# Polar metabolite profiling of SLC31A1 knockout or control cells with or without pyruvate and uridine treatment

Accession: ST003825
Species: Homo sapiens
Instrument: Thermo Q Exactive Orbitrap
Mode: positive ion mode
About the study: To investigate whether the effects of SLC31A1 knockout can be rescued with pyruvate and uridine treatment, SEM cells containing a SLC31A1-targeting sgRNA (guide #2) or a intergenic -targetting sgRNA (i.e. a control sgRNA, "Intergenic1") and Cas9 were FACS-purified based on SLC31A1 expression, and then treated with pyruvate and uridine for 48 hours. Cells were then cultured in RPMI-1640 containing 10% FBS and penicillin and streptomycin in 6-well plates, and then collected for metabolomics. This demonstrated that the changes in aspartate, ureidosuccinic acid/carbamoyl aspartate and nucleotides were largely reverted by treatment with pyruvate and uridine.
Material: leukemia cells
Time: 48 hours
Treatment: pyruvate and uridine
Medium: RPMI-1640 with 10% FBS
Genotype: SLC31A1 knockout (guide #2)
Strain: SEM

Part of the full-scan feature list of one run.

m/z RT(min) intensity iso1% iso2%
102.058 6.51 8.4e4 - -
236.149 6.51 3.6e4 - -
247.129 6.53 1.4e5 - -
90.547 6.53 5.2e4 - -
679.003 6.53 4.1e4 - -
215.139 6.53 3.3e4 - -
90.091 6.56 2.5e5 - -
188.128 6.56 1.5e5 - -
194.092 6.56 8.0e4 - -
345.086 6.56 6.7e4 - -
211.169 6.56 3.0e4 - -
173.165 6.58 4.9e4 - -
304.066 6.58 3.4e4 - -
381.093 6.58 3.3e4 - -
197.056 6.61 5.5e4 - -
557.991 6.61 4.8e4 - -
182.045 6.63 7.3e4 - -
384.085 6.63 6.2e4 - -
154.044 6.63 4.7e4 - -
305.133 6.63 3.9e4 - -
187.079 6.63 3.8e4 - -
126.074 6.63 3.2e4 - -
168.158 6.63 3.0e4 - -
161.165 6.66 2.6e5 - -
148.097 6.66 1.8e5 - -
459.974 6.66 1.1e5 - -
602.000 6.66 8.3e4 - -
172.116 6.66 5.8e4 - -
337.104 6.66 5.3e4 - -
196.108 6.66 3.8e4 - -
524.023 6.66 3.4e4 - -
142.123 6.66 3.0e4 - -
286.104 6.66 3.0e4 - -
493.119 6.68 8.5e4 - -
90.547 6.68 5.4e4 - -
561.072 6.68 4.5e4 - -
818.925 6.68 4.2e4 - -
311.037 6.68 3.8e4 - -
516.979 6.68 3.6e4 - -
275.105 6.68 3.3e4 - -
434.934 6.71 3.2e5 17 19
120.061 6.71 2.0e5 - -
172.108 6.71 5.8e4 - -
185.083 6.71 3.8e4 - -
268.103 6.71 3.7e4 - -
198.043 6.71 3.5e4 - -
263.069 6.73 1.8e5 - -
146.062 6.73 9.3e4 - -
912.006 6.73 9.3e4 - -
120.071 6.73 8.6e4 - -
830.902 6.73 8.2e4 - -
115.123 6.73 6.5e4 - -
130.086 6.76 1.6e5 - -
157.133 6.76 1.3e5 - -
397.143 6.76 1.0e5 - -
285.051 6.76 7.6e4 - -
294.054 6.76 3.2e4 - -
246.113 6.78 1.4e5 - -
257.113 6.78 1.1e5 - -
546.006 6.78 7.1e4 - -
455.032 6.78 5.7e4 - -
128.051 6.78 5.7e4 - -
102.059 6.78 5.0e4 - -
338.088 6.81 6.0e4 - -
141.139 6.81 5.0e4 - -
307.113 6.81 4.9e4 - -
302.243 6.81 4.0e4 - -
722.505 6.81 3.6e4 - -
129.102 6.83 3.9e5 - -
85.028 6.83 1.6e5 - -
852.881 6.83 1.6e5 - -
513.085 6.83 1.5e5 21 -
121.063 6.83 1.3e5 - -
461.358 6.83 1.2e5 - -
349.140 6.83 1.2e5 - -
222.055 6.83 8.4e4 - -
836.906 6.86 3.9e5 40 28
120.100 6.86 1.1e5 - -
444.378 6.86 8.1e4 - -
162.009 6.86 6.6e4 - -
235.100 6.86 5.1e4 - -
933.975 6.86 5.1e4 - -
223.043 6.86 4.8e4 - -
163.071 6.86 4.3e4 - -
456.917 6.86 4.1e4 - -
854.878 6.86 4.1e4 - -
222.086 6.86 3.7e4 - -
231.117 6.86 3.4e4 - -
206.077 6.88 3.1e5 - -
244.079 6.88 2.6e5 - -
181.028 6.88 2.1e5 - -
224.039 6.88 1.7e5 - -
183.061 6.88 1.4e5 - -
440.941 6.88 1.3e5 - -
299.084 6.88 1.2e5 - -
224.088 6.88 8.6e4 - -
201.160 6.88 6.8e4 - -
457.303 6.88 6.0e4 - -
186.089 6.88 4.4e4 - -
184.144 6.88 4.0e4 - -
